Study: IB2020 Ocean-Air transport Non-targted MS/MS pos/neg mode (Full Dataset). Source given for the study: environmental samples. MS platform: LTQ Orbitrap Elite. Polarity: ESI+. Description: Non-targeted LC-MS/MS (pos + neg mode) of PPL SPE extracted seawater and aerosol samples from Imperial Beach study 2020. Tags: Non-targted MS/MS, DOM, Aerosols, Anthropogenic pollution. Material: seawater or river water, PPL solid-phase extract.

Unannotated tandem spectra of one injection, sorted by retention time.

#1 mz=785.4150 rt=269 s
74.0226 = 5, 133.8325 = 5, 200.7641 = 5, 324.7494 = 5, 344.7090 = 8, 536.5846 = 6, 631.7766 = 5, 785.4106 = 999

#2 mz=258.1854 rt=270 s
201.1272 = 6, 258.1849 = 999

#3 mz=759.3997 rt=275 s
701.3886 = 43, 702.3916 = 16, 703.3861 = 6, 759.3961 = 999

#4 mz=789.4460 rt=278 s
87.9390 = 5, 789.4426 = 999

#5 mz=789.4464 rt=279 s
789.4428 = 999, 789.5664 = 44, 789.6241 = 35, 789.7022 = 17, 789.7830 = 7

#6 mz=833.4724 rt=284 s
833.4686 = 999, 833.6022 = 40, 833.6664 = 36, 833.7509 = 14, 833.8326 = 6

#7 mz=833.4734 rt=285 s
833.4683 = 999, 833.6030 = 23, 833.6649 = 28, 833.7513 = 16

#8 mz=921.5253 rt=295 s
921.5200 = 999, 921.6765 = 41, 921.7491 = 36, 921.8465 = 17

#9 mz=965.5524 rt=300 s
965.5466 = 999, 965.7140 = 31, 965.7927 = 32, 965.9003 = 13

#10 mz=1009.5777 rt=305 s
1009.5723 = 999, 1009.7573 = 31, 1009.8334 = 30, 1009.9467 = 17

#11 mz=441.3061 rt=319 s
244.2154 = 999

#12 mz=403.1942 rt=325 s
55.9369 = 28, 69.0108 = 39, 74.9469 = 31, 82.0114 = 30, 82.0160 = 28, 102.9183 = 34, 149.9883 = 32, 155.8952 = 29, 178.9108 = 31, 222.1506 = 26, 251.3108 = 29, 264.0157 = 31, 307.0692 = 35, 331.1725 = 441, 381.3550 = 35, 403.1888 = 999

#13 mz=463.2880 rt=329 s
462.2742 = 118, 463.2863 = 999, 463.3387 = 12, 463.3678 = 15, 463.4033 = 10

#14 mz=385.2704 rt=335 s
58.0467 = 470, 150.9211 = 586, 385.2647 = 999

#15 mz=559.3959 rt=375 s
188.1299 = 41, 219.1501 = 24, 231.1846 = 19, 233.1632 = 23, 264.1820 = 52, 277.1912 = 36, 291.2068 = 37, 293.1859 = 40, 306.1924 = 22, 308.2090 = 39, 321.2172 = 22, 322.2245 = 60, 325.2466 = 25, 335.2334 = 28, 349.2480 = 39, 351.2274 = 40, 366.2502 = 57, 367.2579 = 29, 380.2656 = 25, 383.2884 = 22, 407.2877 = 21, 424.2903 = 25, 425.3000 = 142, 427.3150 = 18, 483.3409 = 150, 501.3503 = 17, 541.3830 = 72, 559.3932 = 999

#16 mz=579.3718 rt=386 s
579.3694 = 999, 579.4478 = 28, 579.4827 = 25, 579.5325 = 14, 579.5827 = 5

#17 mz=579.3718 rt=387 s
579.2641 = 5, 579.3694 = 999, 579.4485 = 24, 579.4827 = 26, 579.5332 = 14, 579.5825 = 6

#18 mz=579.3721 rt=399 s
578.3575 = 478, 578.4290 = 6, 579.3693 = 999, 579.4405 = 15, 579.5331 = 10

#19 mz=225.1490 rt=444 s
225.0656 = 21, 225.0951 = 12, 225.1120 = 8, 225.1483 = 999, 225.1885 = 5

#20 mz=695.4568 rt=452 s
695.4537 = 999, 695.5587 = 30, 695.6031 = 29, 695.6683 = 16, 695.7332 = 5

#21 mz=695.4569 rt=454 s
695.2390 = 7, 695.4536 = 999, 695.6304 = 6, 695.6691 = 7

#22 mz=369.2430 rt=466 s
81.0695 = 53, 95.0850 = 71, 121.0644 = 93, 133.0642 = 34, 133.1003 = 35, 135.1167 = 34, 147.0799 = 389, 159.0798 = 74, 161.0956 = 88, 171.1159 = 37, 173.0957 = 288, 187.1118 = 60, 195.1375 = 81, 201.1259 = 48, 205.9839 = 42, 209.1522 = 163, 235.1683 = 69, 241.1590 = 50, 254.7480 = 31, 309.1828 = 36, 309.2715 = 31, 323.2001 = 30, 323.2358 = 48, 333.2213 = 64, 351.1928 = 102, 351.2307 = 178, 359.9977 = 102, 369.2448 = 999

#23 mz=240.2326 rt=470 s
183.1741 = 12, 240.2321 = 999

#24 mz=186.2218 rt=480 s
186.0421 = 19, 186.1914 = 8, 186.1962 = 7, 186.2210 = 999

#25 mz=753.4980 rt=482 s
83.9433 = 5, 753.4942 = 999

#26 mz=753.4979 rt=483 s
83.9438 = 6, 753.4944 = 999

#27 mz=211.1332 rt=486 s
211.0546 = 60, 211.0746 = 7, 211.0975 = 7, 211.1324 = 999, 211.1619 = 8, 211.1688 = 8

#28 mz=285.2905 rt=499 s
240.2316 = 932, 285.2889 = 999

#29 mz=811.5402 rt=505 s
811.5356 = 999, 811.6663 = 26, 811.7234 = 25, 811.8065 = 14

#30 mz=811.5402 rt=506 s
811.5358 = 999, 811.6654 = 29, 811.7237 = 28, 811.8077 = 14, 811.8895 = 5
